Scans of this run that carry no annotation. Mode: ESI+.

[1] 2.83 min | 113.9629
90.9490:24  113.9632:100

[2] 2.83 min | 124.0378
80.0534:7  84.9559:8  98.0221:10  113.9615:15  118.9424:7  124.0365:100

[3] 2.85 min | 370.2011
130.0583:17  130.0828:17  153.0905:25  175.0494:19  195.0247:21  195.1169:21  228.1253:19  268.1218:18
315.0623:20  335.1615:18  337.0754:17  348.1416:19  350.1449:17  350.2346:29  359.1477:17  368.1624:19
368.2046:41  370.2029:100

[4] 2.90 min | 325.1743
126.0899:100  127.0925:9  133.1065:9  136.0706:11  161.1282:7  165.1012:7  190.1230:7  200.0885:15
250.1514:7  277.2168:8  306.1807:7  307.1200:8  308.1445:7  308.1806:7  310.1313:7  323.1489:7
323.1952:56  325.1741:29

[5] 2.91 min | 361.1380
212.1077:24  256.0959:46  258.1100:63  283.0974:15  284.0896:64  298.1076:24  301.1140:100  302.1240:15
308.0853:24  309.0963:15  325.1117:14  326.0976:56  327.1058:32  339.0831:15  341.1427:14  359.1165:15
359.1830:23  361.1413:62

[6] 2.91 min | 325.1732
106.0606:15  121.0989:13  126.0902:100  130.0868:15  135.0776:16  136.0761:13  148.0862:13  161.9957:10
182.0799:17  183.0843:16  200.0880:25  219.0640:11  230.0557:13  305.0567:12  306.1737:11  310.2065:15
323.1473:23  323.1982:38

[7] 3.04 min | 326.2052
79.0556:11  84.0807:11  109.1017:13  114.0635:13  140.0718:11  146.0608:12  151.1114:11  156.0489:11
171.0972:16  248.1573:13  280.1648:18  291.1647:16  306.1110:12  309.2729:11  320.1292:13  321.1444:28
324.1883:22  326.2048:100

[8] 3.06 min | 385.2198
86.0978:6  182.0446:10  183.0769:6  194.0474:8  197.0944:7  252.0759:6  290.1433:8  323.1140:6
341.1088:7  343.0886:10  347.1900:14  348.1792:7  351.1718:6  365.1930:12  368.2149:6  383.2023:21
383.2539:10  385.2175:100

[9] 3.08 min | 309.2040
117.0707:31  121.0358:30  126.0900:29  136.1196:29  137.0440:49  137.1305:29  138.0897:44  149.1316:37
161.0898:38  164.0681:71  184.1071:37  199.1107:34  247.0754:50  274.1045:31  281.0711:31  297.0136:29
307.1770:100  309.2059:39

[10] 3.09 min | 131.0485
86.0960:36  103.0549:37  106.0282:7  113.9673:5  120.0213:7  122.0223:11  131.0484:100

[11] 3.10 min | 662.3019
165.0612:13  204.0645:11  206.1134:23  245.0410:11  277.1818:22  294.2134:34  323.0928:21  347.1441:14
351.1311:12  382.1663:15  415.1402:12  517.2609:16  615.2847:11  659.3196:16  660.2431:18  660.3381:14
660.7936:18  662.3094:100

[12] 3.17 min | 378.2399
86.0944:24  120.0821:25  152.0493:22  156.0748:29  185.1647:45  202.1235:28  213.1674:51  214.1539:22
251.2012:25  315.1136:24  332.1781:22  338.1082:41  345.1738:22  363.1748:23  376.1797:42  376.2027:33
376.2618:22  378.2411:100

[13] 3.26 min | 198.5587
82.0685:11  84.0817:8  107.0481:19  131.0789:10  133.0660:16  138.1278:7  139.0107:8  158.0115:7
169.0343:8  173.9805:7  178.0571:13  184.0315:7  187.0512:81  188.0562:7  189.0188:8  193.0372:8
193.9180:7  196.0556:100

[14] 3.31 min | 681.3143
239.1229:20  287.1343:35  304.1505:18  305.1436:49  327.1342:52  328.1278:20  356.1729:25  381.1402:18
418.1738:18  496.2456:100  497.2406:18  522.2197:20  540.2329:94  541.2422:25  591.2779:24  592.2705:31
635.2734:38  636.2682:41

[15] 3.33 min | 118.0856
116.0588:9  118.0848:100

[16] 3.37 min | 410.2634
84.0783:8  86.0980:8  110.0690:10  135.0482:7  139.0713:7  156.0796:8  198.0606:7  227.1801:9
261.1458:7  304.1100:8  339.2253:9  341.1432:7  364.2557:9  371.1523:7  373.2461:7  393.2731:21
408.2221:14  410.2599:100

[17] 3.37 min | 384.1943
151.0730:11  180.0984:11  197.0758:12  207.0441:13  213.8669:15  260.1249:11  304.1791:11  305.1324:26
328.1412:11  346.1988:20  353.0868:12  359.6834:16  363.2038:11  364.2276:12  382.0633:14  382.1871:20
382.2426:23  384.1951:100

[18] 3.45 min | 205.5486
107.0465:7  157.9852:4  158.1250:4  164.0266:5  171.0376:13  175.0730:4  177.0322:4  180.0433:10
181.0494:11  182.0513:5  183.0765:4  185.0352:6  192.0797:4  194.0407:55  194.0723:7  195.0393:6
198.0701:4  203.0442:100

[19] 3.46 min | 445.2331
127.0405:7  137.0577:33  150.0788:7  250.1412:60  251.1731:8  267.1682:66  268.1703:17  374.1518:9
379.2114:8  385.0292:10  423.1300:7  427.2350:7  428.2513:7  443.1895:13  443.2312:10  443.2831:12
443.7328:11  445.2357:100

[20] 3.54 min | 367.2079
84.0808:16  175.1238:12  177.0802:13  182.0859:13  213.1618:11  257.1869:14  270.7941:11  285.1832:19
286.1879:19  319.1978:11  320.1351:11  332.1923:19  347.1899:18  349.1913:14  349.2216:15  365.1090:12
365.2004:21  367.2096:100

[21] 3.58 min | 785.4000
84.0812:16  132.0842:29  136.0755:13  228.1022:8  267.0929:12  275.1427:9  288.1379:30  303.1714:8
341.1443:8  353.2134:9  387.2061:23  388.2195:12  454.2359:9  529.3014:8  530.2997:9  573.2840:19
574.2882:17  785.3963:100

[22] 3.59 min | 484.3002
147.0433:4  203.1080:6  214.1226:4  247.1088:5  250.1201:5  303.1259:4  423.2600:5  438.2957:7
439.3020:6  464.3068:4  465.2924:4  469.2924:5  481.2958:4  482.1261:6  482.1638:5  482.2813:13
482.3503:6  484.3005:100

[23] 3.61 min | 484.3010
134.1006:5  137.0951:5  156.0736:6  165.0199:5  239.1106:5  277.1698:5  280.1335:5  334.1398:5
401.0965:6  438.2920:10  439.2905:5  440.2609:5  466.2787:5  469.2960:6  481.2613:6  482.1969:6
482.2712:18  484.2983:100

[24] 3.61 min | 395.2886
98.0616:21  116.0742:36  135.1123:22  144.0786:23  151.0748:27  187.1059:23  202.1633:21  227.1111:22
319.2202:24  343.0976:23  359.2689:71  375.1224:41  375.2539:22  377.2792:43  393.2070:43  393.2511:64
393.7328:41  395.2910:100

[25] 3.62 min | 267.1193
96.0906:15  107.0505:16  112.1100:12  139.0591:18  149.0967:14  156.0932:12  181.0718:15  188.0063:15
197.1009:12  202.0782:15  207.1154:16  220.1564:15  227.1015:15  249.1427:12  252.9226:23  257.1510:13
262.1555:19  267.1212:100

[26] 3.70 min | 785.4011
132.0833:49  134.0799:4  213.1270:6  260.1361:7  288.1361:23  290.1363:4  359.2127:6  387.2057:45
388.2065:4  399.2009:5  424.1866:4  455.0751:4  545.2881:6  573.2853:29  574.2852:10  670.3375:5
781.3348:5  785.3995:100

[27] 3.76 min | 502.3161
123.1148:10  147.1187:15  171.1140:9  185.1247:9  243.1731:9  257.0508:9  439.3158:11  449.6570:9
481.1414:9  484.3147:10  485.2317:9  486.2715:12  487.3067:15  493.1177:10  499.2394:10  499.2856:11
500.2922:24  502.3184:100

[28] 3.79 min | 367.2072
120.0809:15  135.0768:15  136.0738:12  184.1317:11  187.0809:13  264.0597:12  269.1433:15  297.1400:13
303.1788:11  333.1736:20  348.1064:12  348.2205:12  349.1986:15  351.2195:11  356.2263:14  365.0237:11
365.1924:22  367.2083:100

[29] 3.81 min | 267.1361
107.0474:71  108.0528:21  121.0660:13  133.0598:20  134.1269:13  146.0788:13  147.0786:24  159.0793:26
170.0841:17  173.0900:13  174.0880:14  179.1202:13  190.0923:13  230.1095:13  231.1346:14  249.1107:14
257.7431:19  267.1323:100

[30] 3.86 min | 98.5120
87.0061:28  87.5637:6  90.9454:12  98.5107:100

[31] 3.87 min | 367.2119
159.0942:26  167.1040:32  172.0772:24  173.1333:25  181.0869:29  184.1349:39  203.1053:26  241.1523:24
252.0764:28  329.1676:32  331.1917:45  334.2125:28  343.1744:27  351.2097:51  365.1366:25  365.1946:100
365.2297:24  365.2666:28

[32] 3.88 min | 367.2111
113.0596:10  147.0769:15  165.0523:10  183.1087:10  243.1277:10  283.0705:11  285.1840:11  307.1109:10
333.2166:10  337.6688:10  339.2151:13  347.2157:10  348.1434:10  365.1246:10  365.1960:26  365.2299:10
365.2783:25  367.2079:100

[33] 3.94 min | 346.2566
133.0988:17  147.1122:14  156.1170:13  196.1304:12  201.0694:14  208.0809:13  211.1375:12  255.1116:19
271.1614:13  283.1764:21  300.2345:13  301.1190:20  301.1471:13  301.1948:19  306.9727:15  309.2104:17
336.6628:15  346.2588:100

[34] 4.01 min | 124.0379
93.0141:6  96.0457:4  100.0252:6  102.9672:3  119.0209:10  124.0387:100

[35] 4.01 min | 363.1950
86.0949:14  95.0865:21  156.1024:23  227.1102:17  231.1495:15  233.1309:100  234.1327:34  238.1095:24
273.1048:16  280.1508:15  291.1171:15  291.2515:17  301.1482:37  307.2613:17  319.1519:18  345.1833:35
347.1499:30  361.2290:16

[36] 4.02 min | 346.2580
97.0629:15  126.0873:14  134.1012:23  137.0650:13  139.1108:17  147.0790:13  157.0529:13  173.1096:23
257.1266:16  273.1472:22  279.2435:13  291.1932:18  303.1358:20  324.6531:15  333.0977:13  334.1561:17
335.1652:23  346.2584:100

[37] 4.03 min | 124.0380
80.0461:3  83.0614:7  90.9515:6  93.0195:7  96.0438:5  99.9507:6  124.0388:100

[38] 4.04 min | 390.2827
86.0614:9  104.0713:43  121.1001:4  204.1156:5  204.1561:15  241.1601:5  259.1707:7  276.1775:8
329.2509:6  354.2520:13  355.2579:8  371.2055:5  371.2552:14  373.0930:4  373.2724:7  388.2015:5
388.2642:4  390.2831:100

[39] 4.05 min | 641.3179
180.1001:8  238.1184:8  253.0888:19  317.0713:9  329.0618:10  331.1154:9  345.1428:100  346.1519:49
347.1537:32  351.1194:9  471.2430:10  472.2412:24  480.2126:11  515.2342:10  605.3150:9  639.2058:9
639.3080:34  641.3160:40

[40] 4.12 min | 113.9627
90.9475:24  113.9633:100

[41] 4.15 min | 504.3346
144.0618:11  147.1166:11  159.1117:10  167.0728:12  171.1154:11  173.1265:10  175.1474:11  219.1378:16
227.1512:12  455.2756:12  468.3037:14  469.2945:23  486.3180:11  487.3348:11  488.3099:10  501.2366:13
501.3093:13  504.3335:100

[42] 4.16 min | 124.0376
84.9587:6  91.9488:5  99.9482:5  103.0133:7  124.0384:100

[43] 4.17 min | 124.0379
80.0490:3  107.0584:2  117.9612:4  124.0384:100

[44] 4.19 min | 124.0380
80.0507:6  106.0236:3  113.9666:5  124.0381:100

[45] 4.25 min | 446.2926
104.0530:23  123.0437:15  123.1147:15  133.0297:27  136.0615:15  137.0447:14  150.0575:26  165.0948:19
360.2980:13  390.2734:14  404.2863:28  426.2687:14  428.2880:16  443.2440:27  444.2302:20  444.2781:17
444.3317:15  446.2958:100

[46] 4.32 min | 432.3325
118.0844:100  119.0895:13  120.0674:10  147.1136:6  150.1306:6  181.0737:7  205.0999:6  254.1293:6
305.1468:6  327.1962:8  342.1496:7  359.1713:6  388.2645:6  414.2285:8  424.8914:6  430.1731:6
430.2463:12  432.3316:61

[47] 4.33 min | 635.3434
270.1310:9  283.1433:10  299.1324:16  313.1507:12  357.1429:13  358.1521:12  387.1888:100  388.1948:30
464.2245:35  465.2232:21  468.2540:12  511.2714:37  512.2589:13  589.3007:36  590.3134:10  632.2817:9
633.2903:11  635.3446:93

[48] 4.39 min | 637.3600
299.1405:26  346.1905:15  358.1494:24  359.1580:24  387.1898:100  388.1956:24  406.2132:15  464.2177:38
465.2285:21  466.2343:82  467.2374:14  512.2783:21  513.2825:24  589.3074:43  591.3174:59  592.3171:18
635.3439:59  637.3604:42

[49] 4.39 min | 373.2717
81.0666:14  101.0610:15  111.0784:13  119.0847:15  138.0632:17  139.0778:15  143.0850:15  145.0983:15
189.1303:16  197.1348:14  207.0965:14  213.1588:21  259.1707:15  337.2609:16  355.2604:26  371.1765:21
371.2575:20  373.2687:100

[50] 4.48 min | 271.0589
84.0796:7  142.0527:7  143.0948:14  149.1300:7  157.0634:7  182.9969:6  187.0814:7  217.0741:8
219.0882:9  226.1101:9  242.0506:12  243.0861:7  243.8152:7  249.1768:10  259.1585:7  262.1349:13
269.0414:15  271.0588:100

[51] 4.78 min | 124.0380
96.0463:4  124.0373:100

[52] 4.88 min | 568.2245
373.2683:7  393.2108:34  394.2158:24  411.2190:44  412.2275:16  429.2287:49  430.2356:13  447.2479:30
448.2456:15  465.2560:11  483.2621:8  509.1763:13  527.1951:71  528.1920:16  529.1970:8  545.2065:100
546.2062:24  547.2083:18

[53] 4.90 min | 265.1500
77.8729:11  95.0888:11  170.0781:44  179.0888:21  193.0416:13  199.1031:16  206.1142:24  213.1661:14
215.1180:39  224.1237:57  233.1303:100  234.1382:16  236.1277:14  242.1328:26  245.1381:15  251.1377:16
254.1418:22  263.1485:58

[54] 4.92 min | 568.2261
355.2600:14  393.2125:24  411.2181:54  412.2228:12  413.2624:10  429.2340:36  430.2325:13  447.2412:31
469.2912:9  509.1872:15  527.1957:61  528.1981:23  545.1498:9  545.2116:100  546.2033:18  547.2192:11
565.3334:11  565.3821:14

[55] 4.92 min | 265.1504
127.0582:47  139.1067:39  147.0496:39  149.0034:47  157.0136:56  163.0702:49  164.0771:47  172.0915:42
177.0948:58  179.1082:51  192.0982:42  199.0790:46  206.1133:71  215.1265:100  224.1228:70  241.0057:42
253.1459:54  263.1456:48

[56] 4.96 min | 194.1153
97.0632:26  120.9953:28  135.0449:100  170.9708:23  176.1523:12  182.9569:14

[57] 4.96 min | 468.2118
169.1040:15  175.1472:22  197.1288:17  199.1458:16  266.1003:14  335.1650:18  371.2706:19  408.1819:15
409.1928:16  427.2412:15  429.2907:15  435.2832:16  451.3098:31  452.3262:16  465.2492:16  466.1911:18
466.2447:17  468.2133:100

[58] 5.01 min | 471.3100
95.0876:53  121.1004:69  133.0992:90  149.1315:51  159.1137:47  171.1160:100  175.1479:100  189.1631:63
191.1821:61  201.1599:48  219.1733:44  439.3243:56  453.2958:79  453.3342:58  455.2864:54  469.2569:45
469.3046:36  469.3283:53

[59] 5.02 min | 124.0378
114.8821:2  124.0391:100

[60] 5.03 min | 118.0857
89.0757:9  118.0860:100

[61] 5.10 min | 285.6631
147.1175:15  159.1160:10  174.0852:11  206.1098:22  215.1160:37  217.1193:18  218.0883:11  218.1297:11
224.1255:100  233.1277:55  242.1352:29  245.1321:10  251.1391:39  260.1439:22  263.1446:19  272.1529:50
274.1564:12  283.1624:21

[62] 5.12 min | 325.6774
133.1001:18  173.1301:19  204.0880:16  219.1393:22  250.1402:35  264.1341:25  282.1516:33  291.1534:64
303.1301:21  303.1640:100  303.6706:37  304.1685:31  305.6687:22  313.6922:21  314.1685:76  314.6689:66
315.1801:29  324.1327:32

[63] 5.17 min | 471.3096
121.1012:19  147.1146:15  159.1145:18  161.1319:24  163.1477:28  173.1295:20  175.1475:28  187.1461:40
201.1643:17  245.1518:14  407.2934:45  425.3047:69  429.2604:27  441.2966:58  447.2735:15  453.2969:94
454.3022:25  471.3114:100

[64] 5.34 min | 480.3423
109.9740:12  110.0706:10  145.1015:19  156.0725:18  172.1195:17  175.1443:10  179.1422:16  250.1755:11
269.1857:13  287.1997:10  322.2493:10  434.3433:15  445.2623:14  459.3567:10  477.2819:13  478.2198:11
478.2575:13  480.3426:100

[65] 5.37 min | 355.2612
95.0819:10  147.1153:10  201.1434:10  216.0656:9  219.1382:10  267.2117:9  292.1656:15  308.2222:9
310.2770:12  313.1797:9  314.1739:14  321.1714:13  324.2173:11  330.1748:10  330.6849:11  337.2490:19
353.2390:21  355.2643:100

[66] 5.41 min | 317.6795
130.9991:16  135.1159:15  147.1179:22  180.1009:28  198.1100:20  212.0953:16  219.1790:17  256.1400:62
257.1402:17  265.1434:56  269.1027:14  277.1509:19  286.1714:21  304.1687:27  306.1708:100  306.6697:65
307.1720:67  315.1790:74

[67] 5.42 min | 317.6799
147.1167:13  198.1127:20  205.1068:11  230.1434:11  247.1389:18  256.1332:43  261.1808:12  265.1451:16
274.1523:12  295.1608:12  297.1679:10  304.1692:34  306.1688:100  306.6718:39  307.1741:24  308.1689:14
315.1721:45  315.6835:41

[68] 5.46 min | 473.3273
149.1367:21  159.1158:30  165.1266:20  173.0929:22  177.1648:22  213.1570:25  245.1478:42  315.2141:21
431.2729:22  437.2138:22  437.3001:36  453.3125:23  455.2674:24  455.3188:54  457.3343:42  463.9354:20
471.3126:33  473.3309:100

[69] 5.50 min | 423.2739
109.1038:5  145.0985:6  159.1132:5  227.1760:5  235.1667:7  339.2287:5  341.2480:14  342.2506:11
351.2301:7  353.2508:6  359.2544:7  369.2360:7  371.2506:6  387.2538:5  404.2158:22  405.2615:86
406.2629:14  423.2752:100

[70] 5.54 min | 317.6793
81.0708:13  190.0742:17  201.1194:12  223.1235:11  239.0844:15  256.1440:34  257.1454:15  285.0817:10
295.1651:16  303.6685:54  304.1759:17  306.1700:100  306.6750:62  307.1735:30  315.1489:12  315.1736:13
315.6816:13  316.1539:13

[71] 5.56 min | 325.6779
133.1033:19  192.1563:18  224.1350:17  232.1317:18  233.1397:16  249.1183:17  273.1419:30  285.1508:18
291.1497:26  292.1606:14  303.1637:48  305.1517:27  311.1542:20  311.6619:21  314.1675:100  314.6730:58
323.1753:28  323.6725:25

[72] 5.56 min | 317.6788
95.0843:6  218.1367:6  224.1383:8  241.1359:10  256.1409:8  257.1438:8  265.1432:7  295.1634:28
295.2553:6  297.2861:6  304.6771:7  305.1031:7  305.1786:6  306.1711:100  306.6705:40  307.1747:12
315.1759:39  316.1753:13

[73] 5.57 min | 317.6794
145.1024:11  155.0106:8  172.0745:8  207.1644:7  224.1398:9  247.1306:14  256.1382:33  257.1486:8
265.1452:8  274.1552:9  295.1591:19  297.1157:8  301.1710:11  303.6721:30  304.1715:12  306.0862:10
306.1718:100  306.6757:41

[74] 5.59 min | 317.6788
119.0868:26  133.0985:13  165.0884:64  187.1413:13  212.1218:13  243.1496:20  249.0810:16  257.1402:15
265.1481:19  279.1062:15  295.1616:35  301.1803:36  302.1851:16  303.6689:33  304.1700:32  306.1719:100
306.3778:21  306.6711:61

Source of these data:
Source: Mus musculus
Acquired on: maXis
Preparation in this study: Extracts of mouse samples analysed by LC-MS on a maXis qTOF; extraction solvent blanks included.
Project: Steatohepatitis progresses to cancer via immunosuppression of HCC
